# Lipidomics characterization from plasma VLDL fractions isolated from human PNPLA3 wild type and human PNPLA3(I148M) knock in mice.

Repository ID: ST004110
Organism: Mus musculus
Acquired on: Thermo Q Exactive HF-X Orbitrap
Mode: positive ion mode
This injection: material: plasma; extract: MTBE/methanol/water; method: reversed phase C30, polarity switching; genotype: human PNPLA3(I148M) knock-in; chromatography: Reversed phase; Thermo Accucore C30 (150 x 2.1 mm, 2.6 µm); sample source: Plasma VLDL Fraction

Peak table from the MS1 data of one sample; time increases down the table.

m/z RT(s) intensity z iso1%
210.0985 1291 1.4e5 - -
215.1254 1291 3.8e5 - -
815.7131 1291 2.8e5 - -
365.1922 1291 1.4e5 - -
210.0849 1291 1.4e5 - -
350.2664 1292 3.6e5 - -
739.5729 1292 3.6e5 - -
365.1358 1292 2.5e5 - -
343.2241 1292 2.1e5 - -
283.2242 1293 2.6e5 - -
221.1012 1293 2.3e5 - -
390.2980 1294 2.3e5 - -
726.6117 1294 2.1e5 - -
265.1270 1294 1.8e5 - -
325.1616 1295 2.2e5 - -
243.1816 1295 2.1e5 - -
272.9696 1295 2.1e5 - -
990.8657 1295 2.0e5 - -
287.1466 1295 1.9e5 - -
542.4267 1295 1.9e5 - -
372.2802 1295 1.8e5 - -
311.1447 1295 1.7e5 - -
202.1438 1295 1.6e5 - -
384.3474 1295 1.6e5 - -
261.1961 1295 1.6e5 - -
858.7925 1296 4.2e5 - -
970.8616 1296 3.2e5 - -
746.6599 1296 3.0e5 - -
373.1832 1296 2.4e5 - -
248.1869 1296 1.6e5 - -
923.7458 1297 4.8e5 - -
225.7062 1297 4.7e5 - -
225.9501 1297 4.2e5 - -
259.1401 1297 3.3e5 - -
225.9568 1297 3.1e5 - -
212.1587 1297 2.6e5 - -
430.3643 1297 2.0e5 - -
263.1491 1297 1.9e5 - -
600.4687 1297 1.9e5 - -
518.2601 1297 1.7e5 - -
363.3104 1298 3.3e5 - -
969.8620 1298 3.3e5 - -
271.1764 1298 2.5e5 - -
771.6711 1298 2.2e5 - -
224.8341 1298 4.6e5 - -
319.1724 1298 4.1e5 - -
248.1353 1298 2.9e5 - -
239.0802 1298 2.9e5 - -
266.1965 1298 2.2e5 - -
227.0703 1298 1.9e5 - -
393.3325 1299 4.4e5 - -
877.2751 1299 3.9e5 - -
409.2547 1299 3.8e5 - -
319.2842 1299 3.5e5 - -
713.6558 1299 3.5e5 - -
388.2542 1299 2.8e5 - -
212.1493 1299 2.7e5 - -
301.4887 1299 2.6e5 - -
452.3581 1299 2.1e5 - -
204.1240 1299 1.8e5 - -
232.1122 1300 4.3e5 - -
995.8010 1300 4.3e5 - -
201.1597 1300 3.4e5 - -
212.6980 1301 4.5e5 - -
546.2855 1301 4.4e5 - -
871.7166 1301 4.1e5 1 54
212.9427 1301 3.8e5 - -
893.8301 1301 3.4e5 - -
1071.9404 1301 3.0e5 - -
408.3321 1301 2.5e5 - -
212.9487 1301 2.5e5 - -
343.2242 1301 2.1e5 - -
498.4003 1302 4.9e5 - -
875.7544 1302 2.0e5 - -
923.7467 1303 4.4e5 - -
214.1803 1303 1.8e5 - -
240.1082 1303 1.8e5 - -
748.5246 1304 3.2e5 - -
884.8042 1304 2.9e5 - -
958.8457 1304 2.8e5 - -
308.2432 1304 2.3e5 - -
669.6276 1304 1.6e5 - -
938.8176 1304 3.4e5 - -
976.8653 1304 2.8e5 - -
1023.8305 1304 2.6e5 - -
212.1586 1304 1.8e5 - -
432.2383 1305 2.3e5 - -
791.6896 1305 1.6e5 - -
935.8353 1306 2.5e5 - -
453.3253 1306 2.1e5 - -
340.3323 1306 2.1e5 - -
837.5912 1306 1.6e5 - -
276.1192 1307 2.3e5 - -
323.1452 1307 1.7e5 - -
202.1438 1307 1.6e5 - -
600.4687 1307 1.6e5 - -
990.8656 1308 2.3e5 - -
266.1965 1308 1.9e5 - -
263.1866 1308 1.7e5 - -
210.0985 1308 1.6e5 - -
392.3135 1309 3.8e5 - -
940.8325 1309 3.5e5 - -
1004.8645 1309 2.2e5 - -
384.3473 1309 1.7e5 - -
228.1456 1309 1.4e5 - -
294.9388 1310 2.1e5 - -
261.1962 1310 1.4e5 - -
262.0503 1310 1.4e5 - -
222.1346 1310 1.3e5 - -
335.9780 1311 1.3e5 - -
278.2690 1311 1.6e5 - -
408.3322 1311 1.4e5 - -
895.7725 1312 3.9e5 1 73
961.8554 1312 2.8e5 1 70
858.7932 1312 2.3e5 - -
291.2539 1312 1.4e5 - -
584.4737 1312 1.4e5 - -
354.2852 1312 1.3e5 - -
476.3071 1312 1.3e5 - -
360.3238 1312 1.3e5 - -
328.2540 1313 4.8e5 - -
246.1278 1313 4.5e5 - -
413.2662 1313 4.4e5 - -
685.4361 1313 3.6e5 - -
942.8487 1313 3.5e5 - -
739.5729 1313 3.3e5 1 49
915.8217 1313 3.2e5 - -
989.8627 1313 2.6e5 - -
365.1359 1313 2.6e5 - -
385.2927 1313 2.1e5 - -
743.6779 1313 1.8e5 - -
278.1601 1313 1.7e5 - -
409.3718 1313 1.4e5 - -
381.3403 1313 1.4e5 - -
337.1044 1314 3.9e5 - -
869.7580 1314 3.4e5 1 71
675.6588 1314 1.9e5 - -
204.1595 1314 1.8e5 - -
235.1173 1314 1.5e5 - -
518.2603 1314 1.4e5 - -
453.3982 1314 1.4e5 - -
701.7289 1315 1.5e5 - -
726.6115 1316 2.3e5 - -
769.6927 1316 1.6e5 - -
325.2598 1316 1.4e5 - -
215.1254 1317 4.0e5 - -
415.3032 1317 2.8e5 - -
369.2977 1317 2.1e5 - -
294.1551 1317 1.9e5 - -
204.1240 1317 1.6e5 - -
267.1568 1317 1.6e5 - -
910.8245 1317 1.6e5 - -
313.1984 1317 1.3e5 - -
350.2664 1318 4.0e5 - -
921.7872 1318 2.0e5 - -
425.2872 1318 1.8e5 - -
980.8621 1318 3.2e5 1 78
266.1475 1318 2.2e5 - -
320.2559 1318 2.0e5 - -
843.7423 1318 1.9e5 - -
457.2773 1318 1.9e5 - -
533.5409 1318 1.7e5 - -
419.3150 1318 1.5e5 - -
240.1082 1318 1.4e5 - -
311.1827 1319 1.6e5 - -
480.3918 1319 1.3e5 - -
839.7463 1320 2.9e5 - -
936.8052 1321 3.8e5 - -
563.5344 1321 1.8e5 - -
414.2699 1321 1.6e5 - -
406.3291 1322 4.2e5 - -
770.6898 1322 2.6e5 - -
658.5107 1322 2.3e5 - -
338.2174 1322 2.1e5 - -
220.1057 1322 1.9e5 - -
765.7200 1322 1.9e5 - -
444.3237 1322 1.9e5 - -
372.2802 1322 1.8e5 - -
365.1923 1322 1.7e5 - -
293.1722 1322 1.2e5 - -
1007.8650 1323 3.4e5 - -
263.0815 1323 2.2e5 - -
725.6880 1323 2.2e5 - -
669.6283 1323 2.0e5 - -
1098.0905 1323 1.7e5 - -
343.2456 1323 1.7e5 - -
667.6631 1323 1.5e5 - -
226.2033 1324 2.2e5 - -
925.7635 1324 1.9e5 - -
254.1611 1324 1.5e5 - -
961.8190 1325 3.5e5 1 68
1027.9056 1325 3.3e5 - -
209.1649 1325 1.5e5 - -
226.2102 1325 1.5e5 - -
288.1301 1325 1.5e5 - -
496.3849 1325 1.4e5 - -
933.7891 1326 1.5e5 - -
899.7474 1327 2.3e5 - -
605.5509 1327 2.1e5 - -
219.6995 1327 2.0e5 - -
